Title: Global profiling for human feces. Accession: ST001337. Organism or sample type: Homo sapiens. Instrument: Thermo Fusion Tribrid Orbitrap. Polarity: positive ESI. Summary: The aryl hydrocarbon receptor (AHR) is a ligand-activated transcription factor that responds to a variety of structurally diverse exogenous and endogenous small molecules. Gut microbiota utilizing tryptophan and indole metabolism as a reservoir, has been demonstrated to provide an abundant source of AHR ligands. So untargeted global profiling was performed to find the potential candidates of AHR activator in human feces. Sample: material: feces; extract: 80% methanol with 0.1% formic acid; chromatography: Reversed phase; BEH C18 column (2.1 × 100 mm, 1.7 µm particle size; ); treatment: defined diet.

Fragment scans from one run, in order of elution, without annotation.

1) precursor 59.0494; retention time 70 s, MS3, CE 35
#mz, Abund
54.873, 93
53.543, 100
51.197, 90
50.865, 76

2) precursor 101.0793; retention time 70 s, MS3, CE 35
#mz, Abund
101.080, 88
71.776, 100

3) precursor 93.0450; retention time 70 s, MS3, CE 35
#mz, Abund
93.045, 100
66.034, 31

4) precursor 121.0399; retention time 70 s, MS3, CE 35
#mz, Abund
121.040, 37
93.045, 100
66.034, 17

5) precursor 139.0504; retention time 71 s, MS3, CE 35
#mz, Abund
139.050, 37
121.040, 100
109.151, 11
95.060, 36
93.045, 79
91.771, 15
79.698, 13
68.848, 16

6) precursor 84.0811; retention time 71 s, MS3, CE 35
#mz, Abund
84.081, 100
56.050, 77
55.055, 14

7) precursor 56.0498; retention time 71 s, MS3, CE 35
#mz, Abund
56.050, 100
55.653, 52

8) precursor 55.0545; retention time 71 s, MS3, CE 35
#mz, Abund
52.490, 100
51.061, 88

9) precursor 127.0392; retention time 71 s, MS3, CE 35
#mz, Abund
127.039, 100
109.029, 9
107.061, 2
81.034, 3
66.440, 2
61.286, 3
55.018, 3
53.039, 11

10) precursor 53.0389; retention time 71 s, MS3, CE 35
#mz, Abund
53.039, 98
51.023, 100

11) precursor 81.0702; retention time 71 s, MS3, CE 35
#mz, Abund
81.070, 50
79.055, 67
67.661, 17
54.034, 19
53.093, 18
53.039, 100

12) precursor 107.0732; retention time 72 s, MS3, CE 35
#mz, Abund
107.073, 82
92.050, 100
83.918, 3
79.055, 5
66.046, 4
65.039, 13
57.429, 3

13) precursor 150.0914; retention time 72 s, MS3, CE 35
#mz, Abund
150.092, 97
122.318, 27
107.073, 100
52.341, 30

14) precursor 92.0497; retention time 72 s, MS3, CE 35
#mz, Abund
92.050, 33
81.975, 28
65.206, 26
65.039, 100

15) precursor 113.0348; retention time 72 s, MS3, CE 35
#mz, Abund
113.036, 59
96.008, 69
70.029, 100

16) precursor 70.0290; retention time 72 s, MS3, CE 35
#mz, Abund
70.029, 100
54.696, 7

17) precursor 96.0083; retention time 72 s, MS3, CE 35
#mz, Abund
96.008, 100
87.146, 8
68.013, 41
67.029, 13
61.117, 9
53.003, 30

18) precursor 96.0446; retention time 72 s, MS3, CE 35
#mz, Abund
96.045, 100
81.829, 5
68.050, 19
67.055, 10
55.054, 9

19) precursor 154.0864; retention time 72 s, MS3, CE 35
#mz, Abund
154.086, 79
148.178, 68
136.077, 39
123.068, 41
110.060, 75
95.086, 100
79.673, 34

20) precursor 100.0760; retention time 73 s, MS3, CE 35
#mz, Abund
100.076, 100
86.131, 6
82.065, 9
76.720, 6
65.485, 6
56.050, 40
55.055, 11
50.161, 7

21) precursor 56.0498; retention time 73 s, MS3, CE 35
#mz, Abund
56.050, 100
55.366, 25

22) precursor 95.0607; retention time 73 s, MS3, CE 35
#mz, Abund
95.061, 100
68.050, 82
54.034, 64

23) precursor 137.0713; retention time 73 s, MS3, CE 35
#mz, Abund
137.072, 7
130.320, 2
109.076, 14
95.061, 100
76.825, 2
74.598, 2
68.050, 4
55.292, 2

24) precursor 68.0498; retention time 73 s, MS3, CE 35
#mz, Abund
68.050, 100
54.034, 10

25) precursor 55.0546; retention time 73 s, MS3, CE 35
#mz, Abund
50.054, 100

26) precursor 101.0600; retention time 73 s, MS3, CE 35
#mz, Abund
74.397, 31
55.055, 100

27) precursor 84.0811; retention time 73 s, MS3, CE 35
#mz, Abund
84.081, 100
79.793, 20
68.050, 25
57.240, 19
56.049, 19
54.600, 21
54.093, 20
52.513, 19
52.429, 20
51.018, 20

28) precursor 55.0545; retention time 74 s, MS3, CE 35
#mz, Abund
55.054, 100
52.103, 77

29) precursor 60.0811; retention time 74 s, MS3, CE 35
#mz, Abund
60.081, 100

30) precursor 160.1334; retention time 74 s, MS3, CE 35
#mz, Abund
148.183, 81
82.202, 53
55.055, 100

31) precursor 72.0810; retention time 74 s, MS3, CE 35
#mz, Abund
72.081, 45
70.065, 3
57.058, 74
56.050, 15
55.054, 100
53.039, 6

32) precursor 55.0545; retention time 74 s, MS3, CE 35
#mz, Abund
55.054, 100
53.039, 65

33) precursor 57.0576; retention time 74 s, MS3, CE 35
#mz, Abund
57.058, 100
55.055, 61

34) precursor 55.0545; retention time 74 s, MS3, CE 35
#mz, Abund
52.873, 81
52.753, 71
52.007, 75
51.715, 100
51.687, 82
51.318, 73
51.129, 90
51.032, 76

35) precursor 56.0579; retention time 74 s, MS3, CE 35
#mz, Abund
53.158, 91
51.252, 79
51.050, 100
50.181, 79

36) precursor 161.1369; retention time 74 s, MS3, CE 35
#mz, Abund
113.718, 91
64.222, 100

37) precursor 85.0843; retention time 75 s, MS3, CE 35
#mz, Abund
85.085, 100
68.057, 5
57.053, 47
56.058, 8
56.050, 37
56.018, 3

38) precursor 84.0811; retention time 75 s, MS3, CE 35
#mz, Abund
84.081, 100
57.053, 21
56.050, 93

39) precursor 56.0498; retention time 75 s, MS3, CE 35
#mz, Abund
54.331, 92
52.717, 100
52.175, 83

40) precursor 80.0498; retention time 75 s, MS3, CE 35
#mz, Abund
80.050, 100
78.034, 1
53.039, 14
52.031, 1
51.023, 1

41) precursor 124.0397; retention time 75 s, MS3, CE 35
#mz, Abund
124.039, 100
122.024, 2
106.029, 2
96.044, 13
80.050, 49
78.034, 27
68.050, 2
53.039, 4

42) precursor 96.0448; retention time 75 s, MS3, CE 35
#mz, Abund
96.045, 100
80.051, 1
78.034, 8
68.050, 12
51.357, 1

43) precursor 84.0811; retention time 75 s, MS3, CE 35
#mz, Abund
84.081, 100
82.066, 2
69.058, 4
67.055, 5
57.071, 2
56.050, 73
55.054, 10
50.846, 1

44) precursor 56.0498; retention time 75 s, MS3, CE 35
#mz, Abund
55.169, 100

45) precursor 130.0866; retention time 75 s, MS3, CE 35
#mz, Abund
98.352, 100
91.320, 90

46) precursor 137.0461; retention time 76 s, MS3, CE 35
#mz, Abund
137.046, 100
120.514, 2
120.018, 2
119.035, 34
110.035, 34
94.040, 18
92.025, 2
82.040, 5
58.280, 2
55.029, 5

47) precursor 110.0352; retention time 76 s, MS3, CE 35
#mz, Abund
110.035, 51
82.040, 32
55.029, 100

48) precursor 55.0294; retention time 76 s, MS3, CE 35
#mz, Abund
55.030, 100
55.018, 36

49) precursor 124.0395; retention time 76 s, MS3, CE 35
#mz, Abund
124.039, 100
120.961, 3
96.044, 26
84.555, 3
81.718, 4
80.050, 58
78.034, 21
62.107, 3
53.039, 3

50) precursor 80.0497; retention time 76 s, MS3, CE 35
#mz, Abund
80.050, 100
67.639, 1
53.039, 18

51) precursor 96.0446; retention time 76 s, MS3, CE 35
#mz, Abund
96.044, 100
78.034, 11
65.645, 9

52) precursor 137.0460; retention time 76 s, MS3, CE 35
#mz, Abund
137.046, 100
134.233, 7
132.778, 8
119.035, 25
110.035, 29
94.040, 19

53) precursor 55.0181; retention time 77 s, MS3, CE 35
#mz, Abund
55.019, 100
51.023, 69

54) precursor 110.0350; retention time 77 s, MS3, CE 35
#mz, Abund
110.036, 48
82.040, 26
78.619, 12
71.911, 11
55.029, 100

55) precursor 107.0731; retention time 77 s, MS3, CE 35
#mz, Abund
107.073, 82
92.050, 100
79.055, 6
65.039, 12

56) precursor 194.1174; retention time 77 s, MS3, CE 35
#mz, Abund
194.117, 62
178.287, 48
148.178, 52
108.081, 33
107.073, 100
71.838, 24

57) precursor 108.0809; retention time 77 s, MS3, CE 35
#mz, Abund
108.080, 48
106.066, 24
92.050, 100
65.039, 24

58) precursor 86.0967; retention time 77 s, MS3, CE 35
#mz, Abund
86.097, 100
58.625, 28

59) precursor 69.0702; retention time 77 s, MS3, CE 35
#mz, Abund
65.056, 91
64.872, 92
60.565, 99
58.903, 95
58.766, 93
58.720, 86
54.110, 98
53.641, 100
51.762, 99
50.006, 94

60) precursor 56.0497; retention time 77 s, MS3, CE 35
#mz, Abund
54.255, 77
53.635, 71
53.336, 86
51.147, 80
50.907, 100

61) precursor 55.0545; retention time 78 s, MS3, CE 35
#mz, Abund
52.337, 100
50.677, 80

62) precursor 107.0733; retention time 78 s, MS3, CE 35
#mz, Abund
107.073, 92
92.049, 100
71.154, 27
59.306, 29

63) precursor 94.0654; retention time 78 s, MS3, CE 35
#mz, Abund
94.066, 100
62.564, 33

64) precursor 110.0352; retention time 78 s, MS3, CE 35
#mz, Abund
110.035, 45
106.999, 10
82.041, 20
55.029, 100

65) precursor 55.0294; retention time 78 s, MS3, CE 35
#mz, Abund
55.030, 100
51.959, 69

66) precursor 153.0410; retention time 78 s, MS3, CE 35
#mz, Abund
148.181, 100
74.179, 66

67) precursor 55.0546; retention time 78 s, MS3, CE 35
#mz, Abund
53.367, 88
51.887, 75
50.294, 89
50.183, 100

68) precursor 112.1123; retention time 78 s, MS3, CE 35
#mz, Abund
112.112, 100
64.866, 60
55.055, 84

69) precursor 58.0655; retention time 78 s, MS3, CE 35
#mz, Abund
53.439, 99
52.724, 95
51.698, 100
51.402, 98

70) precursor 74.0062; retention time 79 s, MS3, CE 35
#mz, Abund
74.006, 100
57.819, 19

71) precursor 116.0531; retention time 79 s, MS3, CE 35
#mz, Abund
116.054, 18
114.295, 11
74.006, 100
70.065, 58
60.725, 9
56.883, 13
55.450, 11

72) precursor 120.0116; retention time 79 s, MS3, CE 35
#mz, Abund
74.006, 100
52.287, 13

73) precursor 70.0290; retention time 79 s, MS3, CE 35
#mz, Abund
70.029, 100
66.790, 12
65.550, 14
62.463, 14
62.435, 15
60.800, 15
57.902, 13
55.322, 14
50.527, 12
50.422, 14

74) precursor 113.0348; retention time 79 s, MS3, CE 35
#mz, Abund
96.008, 37
70.029, 100
56.477, 24
53.413, 26
50.508, 29

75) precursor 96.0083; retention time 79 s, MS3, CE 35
#mz, Abund
96.008, 100
87.342, 17
68.013, 51
53.003, 34

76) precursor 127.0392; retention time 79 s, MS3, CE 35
#mz, Abund
127.039, 100
118.824, 2
109.029, 8
55.018, 4
53.039, 11

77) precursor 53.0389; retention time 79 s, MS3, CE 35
#mz, Abund
53.039, 78
51.023, 100

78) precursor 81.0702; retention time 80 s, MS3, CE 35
#mz, Abund
81.070, 47
79.055, 37
70.947, 17
53.039, 100

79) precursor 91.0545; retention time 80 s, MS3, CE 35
#mz, Abund
91.054, 100
65.039, 47
63.023, 2
51.023, 1

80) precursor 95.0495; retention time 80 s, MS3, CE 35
#mz, Abund
95.049, 100
77.039, 100
67.055, 6
65.039, 4
63.424, 2
55.018, 3
51.023, 11

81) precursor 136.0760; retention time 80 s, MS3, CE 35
#mz, Abund
136.076, 8
119.050, 10
109.064, 2
107.049, 9
91.054, 100

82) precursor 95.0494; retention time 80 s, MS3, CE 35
#mz, Abund
95.049, 80
77.039, 100
72.895, 1
67.054, 6
65.039, 2
55.018, 2
51.023, 11

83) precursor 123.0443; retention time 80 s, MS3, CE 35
#mz, Abund
123.043, 6
121.083, 9
110.947, 4
95.049, 100
90.731, 4
77.039, 61
67.055, 6
58.327, 4
57.393, 4

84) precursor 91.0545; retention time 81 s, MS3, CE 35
#mz, Abund
91.054, 100
65.039, 52
63.024, 3

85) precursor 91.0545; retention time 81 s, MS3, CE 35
#mz, Abund
91.054, 100
65.039, 48
63.023, 2
51.023, 1

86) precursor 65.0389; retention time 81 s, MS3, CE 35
#mz, Abund
65.039, 100
63.024, 8
53.980, 5
51.023, 17

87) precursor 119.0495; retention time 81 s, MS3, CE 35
#mz, Abund
101.583, 9
92.025, 8
91.054, 100
65.039, 13

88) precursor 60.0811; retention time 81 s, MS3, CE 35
#mz, Abund
60.547, 35
60.081, 100

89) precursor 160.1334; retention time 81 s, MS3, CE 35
#mz, Abund
148.176, 100
87.180, 61
75.386, 51
67.478, 55

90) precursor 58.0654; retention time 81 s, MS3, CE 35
#mz, Abund
58.065, 100
53.900, 24

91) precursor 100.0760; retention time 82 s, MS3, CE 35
#mz, Abund
100.076, 100
82.066, 9
63.780, 6
63.292, 6
56.050, 46
55.055, 5

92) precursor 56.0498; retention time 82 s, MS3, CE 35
#mz, Abund
56.050, 100
54.508, 20
51.838, 17
51.731, 17
51.214, 17
50.446, 18
50.340, 22
50.009, 20

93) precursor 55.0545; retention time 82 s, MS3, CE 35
#mz, Abund
53.247, 100

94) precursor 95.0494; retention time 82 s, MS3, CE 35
#mz, Abund
95.049, 72
88.006, 5
78.034, 8
77.039, 100
51.023, 14

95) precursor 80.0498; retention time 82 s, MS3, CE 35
#mz, Abund
80.050, 100
77.833, 2
64.351, 2
53.039, 15

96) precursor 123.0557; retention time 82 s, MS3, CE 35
#mz, Abund
123.055, 86
117.384, 10
96.045, 15
83.426, 9
80.050, 100
78.034, 15
68.042, 9

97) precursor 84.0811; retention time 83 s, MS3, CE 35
#mz, Abund
84.081, 100
82.065, 4
69.058, 3
67.055, 3
56.050, 76
55.054, 8

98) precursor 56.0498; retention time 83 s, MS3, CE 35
#mz, Abund
56.050, 100
51.847, 21

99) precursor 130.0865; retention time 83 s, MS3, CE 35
#mz, Abund
125.554, 47
84.081, 100
78.219, 44
62.763, 51
56.354, 43

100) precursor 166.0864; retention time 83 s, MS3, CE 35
#mz, Abund
166.087, 100
151.063, 30
148.292, 1
148.190, 2
138.092, 2
136.500, 1
122.097, 6
120.081, 7
107.073, 13
65.185, 1
